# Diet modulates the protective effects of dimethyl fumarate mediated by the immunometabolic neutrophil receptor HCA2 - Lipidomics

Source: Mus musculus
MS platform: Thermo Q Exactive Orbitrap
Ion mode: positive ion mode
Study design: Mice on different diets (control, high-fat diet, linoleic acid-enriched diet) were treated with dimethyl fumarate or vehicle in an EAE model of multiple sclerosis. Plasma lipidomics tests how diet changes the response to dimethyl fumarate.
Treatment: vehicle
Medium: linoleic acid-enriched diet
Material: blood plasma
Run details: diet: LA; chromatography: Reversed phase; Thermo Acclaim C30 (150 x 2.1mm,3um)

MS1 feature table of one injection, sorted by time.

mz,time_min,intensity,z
339.289,12.22,3.3e5,-
830.569,12.22,3.0e5,-
778.576,12.27,9.8e6,1
822.637,12.27,9.2e6,1
958.690,12.27,5.9e6,1
665.513,12.27,3.9e6,1
844.619,12.27,2.4e6,1
800.557,12.27,1.7e6,-
792.589,12.27,6.0e5,-
818.603,12.32,1.3e7,1
890.587,12.32,3.5e6,-
728.560,12.32,2.6e6,1
928.602,12.32,2.3e6,-
771.609,12.32,2.1e6,-
615.496,12.32,1.9e6,-
811.669,12.32,1.1e6,-
1477.121,12.32,7.4e5,1
1634.208,12.38,6.4e6,1
1672.224,12.38,5.4e6,1
984.706,12.38,4.1e6,1
1427.104,12.38,3.4e6,1
1771.300,12.38,3.1e6,1
1630.215,12.38,3.1e6,1
1638.248,12.38,2.7e6,-
865.649,12.38,2.7e6,1
575.504,12.38,2.5e6,1
605.550,12.38,2.4e6,1
1253.410,12.38,2.2e6,2
1660.225,12.38,2.1e6,-
850.629,12.38,2.1e6,-
610.541,12.38,2.0e6,-
1559.221,12.38,2.0e6,-
611.541,12.38,1.9e6,-
1590.183,12.38,1.8e6,1
1770.297,12.38,1.7e6,-
1234.406,12.38,1.6e6,2
1640.708,12.38,1.6e6,-
1582.183,12.38,1.2e6,1
1617.189,12.38,1.2e6,1
1570.177,12.38,9.1e5,1
1642.207,12.38,8.9e5,-
1540.166,12.38,8.8e5,-
1514.152,12.38,8.0e5,-
1608.230,12.44,9.1e6,1
1564.167,12.44,6.5e6,1
1240.402,12.44,6.2e6,2
2294.511,12.44,6.1e6,1
1651.683,12.44,5.1e6,-
1646.707,12.44,4.8e6,1
1796.313,12.44,3.9e6,1
1464.891,12.44,3.2e6,-
824.106,12.44,2.6e6,-
1635.715,12.44,2.2e6,2
871.665,12.44,1.9e6,1
1466.905,12.44,1.6e6,-
1665.194,12.44,1.5e6,-
2458.818,12.44,1.4e6,-
1231.413,12.44,1.2e6,-
1819.299,12.44,1.1e6,-
1170.247,12.44,1.1e6,-
1586.142,12.44,9.7e5,-
870.668,12.44,8.9e5,-
663.454,12.44,6.8e5,-
812.680,12.51,6.0e6,-
766.611,12.51,5.8e6,1
850.571,12.51,3.9e6,-
383.315,12.51,3.2e6,-
1417.084,12.51,2.8e6,1
1575.545,12.51,1.8e6,-
1275.400,12.51,1.2e6,-
1981.850,12.51,9.1e5,-
1597.269,12.57,3.2e6,-
848.649,12.57,2.6e6,1
835.097,12.57,2.2e6,-
1714.193,12.57,2.0e6,1
1181.234,12.57,1.1e6,-
862.631,12.64,8.4e6,1
1596.185,12.64,4.7e6,-
1228.402,12.64,2.0e6,2
852.573,12.64,2.0e6,-
804.630,12.64,1.4e6,-
1572.188,12.68,1.1e7,1
1478.870,12.68,9.4e6,-
1584.215,12.68,2.2e6,1
716.595,12.68,1.7e6,-
2244.494,12.74,4.5e6,1
1980.004,12.74,4.0e6,1
1547.253,12.74,3.7e6,-
1560.226,12.74,3.2e6,-
1612.716,12.74,3.1e6,-
2410.825,12.74,2.7e6,1
2017.527,12.74,1.8e6,-
1748.310,12.74,1.4e6,-
2400.322,12.79,8.6e6,-
1587.213,12.79,8.6e6,2
2006.518,12.79,5.6e6,-
850.632,12.79,4.9e6,1
788.476,12.79,4.0e6,-
2374.315,12.79,3.0e6,2
1991.003,12.79,2.5e6,-
1195.415,12.79,2.4e6,-
788.434,12.79,2.4e6,-
788.028,12.79,2.3e6,1
2383.318,12.79,1.4e6,2
265.422,12.79,5.8e5,-
2366.841,12.84,9.7e6,1
2364.338,12.84,9.0e6,2
2780.622,12.84,6.3e6,1
1970.026,12.84,6.1e6,2
1577.014,12.84,5.1e6,-
1576.441,12.84,5.0e6,1
1542.180,12.84,4.7e6,1
2769.635,12.84,4.6e6,1
2770.135,12.84,4.0e6,-
1577.057,12.84,3.5e6,-
728.560,12.84,3.4e6,1
2759.630,12.84,3.4e6,-
1577.401,12.84,3.3e6,-
394.051,12.84,2.5e6,2
1516.166,12.84,2.5e6,1
394.301,12.84,2.4e6,-
1755.310,12.84,2.3e6,-
1548.183,12.84,1.8e6,1
265.255,12.84,1.7e6,-
265.311,12.84,1.6e6,-
270.538,12.84,1.1e6,-
270.609,12.84,1.0e6,-
265.143,12.84,9.8e5,-
1603.688,12.90,1.3e7,1
1193.411,12.90,7.9e6,2
799.608,12.90,4.6e6,2
2780.122,12.90,4.2e6,1
754.572,12.90,4.1e6,1
788.455,12.90,3.3e6,-
1614.246,12.90,2.7e6,1
1989.506,12.90,2.6e6,2
1575.215,12.90,2.5e6,-
1998.499,12.90,2.4e6,-
2391.829,12.90,2.1e6,-
2379.820,12.90,2.0e6,-
265.199,12.90,2.0e6,-
2649.689,12.90,1.5e6,-
773.589,12.90,9.1e5,-
1992.007,12.95,1.2e7,2
770.570,12.95,7.8e6,1
1558.177,12.95,5.9e6,1
1194.916,12.95,4.2e6,-
2397.838,12.95,3.9e6,2
2421.306,12.95,3.2e6,-
1609.735,12.95,2.6e6,2
629.552,12.95,2.2e6,-
2003.526,12.95,2.2e6,2
2394.832,12.95,2.1e6,-
2793.630,12.95,2.0e6,-
1590.224,12.95,1.9e6,-
1861.745,12.95,1.9e6,-
2794.132,12.95,1.6e6,-
636.555,12.95,6.6e5,-
1632.202,13.01,4.0e6,2
2025.998,13.01,3.0e6,2
2420.814,13.01,2.8e6,1
2039.021,13.01,1.8e6,1
1640.702,13.01,1.1e6,1
833.649,13.06,9.2e6,1
864.647,13.06,7.3e6,1
1666.195,13.06,6.2e6,1
811.099,13.06,4.4e6,-
1621.264,13.06,3.8e6,1
826.572,13.06,3.8e6,1
1238.397,13.06,3.5e6,2
1215.931,13.06,2.4e6,2
1644.226,13.06,1.9e6,1
626.536,13.06,1.5e6,-
1644.724,13.06,1.3e6,1
1272.390,13.06,1.3e6,-
1247.392,13.06,1.2e6,-
751.527,13.06,1.1e6,1
848.653,13.06,1.1e6,1
1306.888,13.06,1.0e6,-
946.573,13.11,2.5e6,1
1273.396,13.11,2.0e6,-
1680.211,13.11,1.2e6,-
1273.895,13.11,1.1e6,-
984.707,13.11,1.0e6,-
1734.178,13.11,1.0e6,1
1683.183,13.11,7.1e5,-
734.605,13.11,6.8e5,-
1430.124,13.11,5.9e5,-
1217.412,13.17,4.3e6,2
764.640,13.17,4.3e6,1
1592.245,13.17,3.3e6,-
782.653,13.17,2.7e6,-
1692.207,13.17,1.9e6,1
1594.252,13.17,1.7e6,1
1251.907,13.17,1.7e6,2
895.577,13.17,1.5e6,1
1648.213,13.17,1.5e6,1
1624.729,13.17,1.2e6,-
929.732,13.17,1.1e6,-
1229.916,13.17,1.1e6,-
